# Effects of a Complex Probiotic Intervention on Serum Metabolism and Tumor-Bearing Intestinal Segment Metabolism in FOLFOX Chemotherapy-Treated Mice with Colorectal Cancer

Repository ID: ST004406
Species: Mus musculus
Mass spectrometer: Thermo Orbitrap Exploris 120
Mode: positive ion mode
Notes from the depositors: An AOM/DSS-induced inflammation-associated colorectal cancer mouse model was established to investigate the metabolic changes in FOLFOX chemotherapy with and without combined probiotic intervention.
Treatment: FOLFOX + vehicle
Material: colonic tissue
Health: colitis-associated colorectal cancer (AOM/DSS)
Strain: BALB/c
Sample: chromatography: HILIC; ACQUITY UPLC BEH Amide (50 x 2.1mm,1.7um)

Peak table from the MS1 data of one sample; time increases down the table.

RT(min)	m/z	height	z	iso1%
4.62	525.292	1.5e6	-	-
4.62	394.087	7.6e5	-	-
4.62	347.074	7.1e5	-	-
4.62	1010.510	3.8e5	-	-
4.62	207.058	3.0e5	-	-
4.62	348.680	2.9e5	-	-
4.63	125.000	7.3e5	-	-
4.63	908.221	3.5e5	-	-
4.63	421.983	2.4e5	-	-
4.64	222.029	1.6e6	-	-
4.64	720.363	8.2e5	-	-
4.64	204.147	6.1e5	-	-
4.64	304.032	5.5e5	-	-
4.65	185.071	2.8e6	-	-
4.65	618.354	1.8e6	3	96
4.65	342.017	9.1e5	-	-
4.65	883.932	8.6e5	-	-
4.65	86.096	6.2e5	-	-
4.65	560.286	6.0e5	-	-
4.65	487.099	5.9e5	-	-
4.65	98.985	5.1e5	-	-
4.65	389.121	3.9e5	-	-
4.65	158.128	3.1e5	-	-
4.65	443.965	2.7e5	-	-
4.66	286.087	1.7e6	1	9
4.66	184.090	1.1e6	-	-
4.66	184.096	9.6e5	-	-
4.66	184.137	8.1e5	-	-
4.66	624.020	6.2e5	-	-
4.66	326.014	5.5e5	-	-
4.66	767.694	5.2e5	-	-
4.66	366.053	4.8e5	-	-
4.66	573.944	4.3e5	-	-
4.66	590.312	4.1e5	-	-
4.66	655.650	3.8e5	-	-
4.66	623.685	3.2e5	-	-
4.66	574.320	2.9e5	-	-
4.66	341.988	2.6e5	-	-
4.67	656.079	1.1e6	-	-
4.67	345.078	6.6e5	-	-
4.67	655.792	6.5e5	-	-
4.67	656.222	6.1e5	-	-
4.67	656.365	4.1e5	-	-
4.67	764.923	3.0e5	3	122
4.67	363.999	2.5e5	-	-
4.68	765.091	4.7e5	3	84
4.68	473.248	2.7e5	-	-
4.70	551.302	1.5e6	2	59
4.70	340.028	6.9e5	-	-
4.70	474.754	3.9e5	-	-
4.71	375.224	2.4e6	1	18
4.71	263.053	8.2e5	-	-
4.71	605.266	2.4e5	-	-
4.72	425.207	8.7e5	-	-
4.72	372.556	5.8e5	3	53
4.72	442.747	5.0e5	2	58
4.72	770.998	2.4e5	-	-
4.73	478.769	2.5e6	2	55
4.73	323.697	1.3e6	1	11
4.73	708.374	1.2e6	-	-
4.73	708.708	7.1e5	-	-
4.73	793.398	4.6e5	-	-
4.73	709.043	3.7e5	-	-
4.73	429.738	3.5e5	-	-
4.73	550.333	2.5e5	2	63
4.74	316.690	7.9e5	2	38
4.74	384.539	4.1e5	3	56
4.74	831.749	3.0e5	3	91
4.74	216.632	2.9e5	-	-
4.75	451.240	1.8e6	3	69
4.75	556.561	2.5e5	-	-
4.76	701.388	1.0e6	-	-
4.76	702.056	7.3e5	-	-
4.76	627.201	5.0e5	-	-
4.76	315.079	2.8e5	-	-
4.77	300.682	1.6e6	2	25
4.77	104.107	1.6e6	-	-
4.77	724.384	1.1e6	-	-
4.77	692.044	1.1e6	3	117
4.77	590.825	4.7e5	2	68
4.78	116.070	2.4e6	1	6
4.78	662.694	1.8e6	3	99
4.78	133.097	1.5e6	1	8
4.78	480.777	6.5e5	2	43
4.78	358.185	4.4e5	-	-
4.80	197.101	9.6e5	-	-
4.80	295.078	3.9e5	-	-
4.80	503.963	3.5e5	3	91
4.81	381.722	2.6e5	-	-
4.82	457.270	3.2e5	2	41
4.82	213.075	2.8e5	-	-
4.83	546.806	1.7e6	2	58
4.83	364.873	6.8e5	3	58
4.83	205.154	4.1e5	-	-
4.83	84.081	4.1e5	-	-
4.85	176.116	2.7e6	1	4
4.85	561.285	1.2e6	2	54
4.85	157.108	4.3e5	-	-
4.85	663.819	4.0e5	2	58
4.85	305.186	3.7e5	-	-
4.85	115.086	3.2e5	-	-
4.85	387.031	2.5e5	-	-
4.85	191.077	2.4e5	-	-
4.86	301.152	3.1e6	1	9
4.86	130.086	2.7e6	1	7
4.86	84.081	1.0e6	-	-
4.86	169.094	5.1e5	-	-
4.86	704.841	4.1e5	2	91
4.87	364.203	1.9e6	2	34
4.87	325.160	1.3e6	-	-
4.87	129.102	3.4e5	-	-
4.89	261.181	4.4e5	-	-
4.89	784.755	3.4e5	-	-
4.89	112.087	2.9e5	-	-
4.90	750.738	6.2e5	3	133
4.90	550.963	4.1e5	3	76
4.90	411.222	3.2e5	2	43
4.90	478.786	2.9e5	2	41
4.90	286.692	2.5e5	-	-
4.91	500.774	2.8e5	-	-
4.92	185.116	9.3e5	2	18
4.92	434.741	8.2e5	2	37
4.92	272.171	4.7e5	-	-
4.92	666.838	4.5e5	2	65
4.92	604.299	3.6e5	2	63
4.92	422.234	3.3e5	2	42
4.92	353.194	3.2e5	2	42
4.93	514.291	1.3e6	2	51
4.93	110.071	6.7e5	-	-
4.93	343.196	2.9e5	3	47
4.94	491.762	9.9e5	2	39
4.94	280.661	4.6e5	-	-
4.94	547.278	4.2e5	2	61
4.94	276.168	3.6e5	2	37
4.95	427.733	5.1e5	2	41
4.95	216.632	4.2e5	-	-
4.95	385.717	3.3e5	-	-
4.95	916.389	3.2e5	-	-
4.95	652.835	2.7e5	-	-
4.95	379.708	2.7e5	2	32
4.96	427.254	5.3e5	2	42
4.96	230.635	5.0e5	-	-
4.97	161.128	2.4e6	1	7
4.97	260.148	7.2e5	2	23
4.97	233.642	6.3e5	2	23
4.97	484.755	4.4e5	2	52
4.97	341.218	3.8e5	-	-
4.97	365.714	3.3e5	-	-
4.97	144.102	2.4e5	-	-
4.99	152.070	4.7e5	-	-
4.99	416.243	3.2e5	2	45
4.99	271.686	2.7e5	2	28
4.99	546.300	2.5e5	-	-
4.99	286.187	2.4e5	-	-
5.00	387.217	2.6e5	2	45
5.02	422.748	3.3e5	2	40
5.02	193.132	2.5e5	-	-
5.03	175.143	2.7e6	1	15
5.03	175.139	1.1e6	-	-
5.03	298.187	5.3e5	1	16
5.03	106.086	3.5e5	-	-
5.03	591.821	2.7e5	2	67
5.03	744.086	2.5e5	3	162
5.04	375.704	3.4e5	2	36
5.04	444.754	2.9e5	2	29
5.05	323.205	6.2e5	2	31
5.05	179.128	4.7e5	-	-
5.05	151.061	3.7e5	-	-
5.05	734.743	3.5e5	3	126
5.05	615.350	3.1e5	2	68
5.05	628.845	2.5e5	2	61
5.05	222.655	2.4e5	-	-
5.06	705.392	5.1e5	3	106
5.06	175.110	4.5e5	-	-
5.06	186.123	3.8e5	-	-
5.08	243.157	8.8e5	2	26
5.08	208.155	3.1e5	-	-
5.09	294.682	3.7e5	2	29
5.10	259.176	3.9e5	2	28
5.10	316.198	3.7e5	-	-
5.10	287.177	2.7e5	-	-
5.11	152.126	4.8e5	-	-
5.11	185.128	3.5e5	2	16
5.13	251.166	7.1e5	2	21
5.13	308.188	5.7e5	2	31
5.13	189.179	4.3e5	-	-
5.14	279.677	5.1e5	2	29
5.14	276.196	4.6e5	1	18
5.14	228.196	4.5e5	1	14
5.14	262.907	3.6e5	-	-
5.14	226.180	3.4e5	1	13
5.14	271.674	3.2e5	-	-
5.16	114.066	2.5e6	-	-
5.16	104.070	5.7e5	-	-
5.16	74.060	4.8e5	-	-
5.16	302.244	3.1e5	1	17
5.16	126.055	2.7e5	-	-
5.17	122.081	1.0e6	-	-
5.17	288.253	2.6e5	1	18
5.17	300.891	2.5e5	-	-
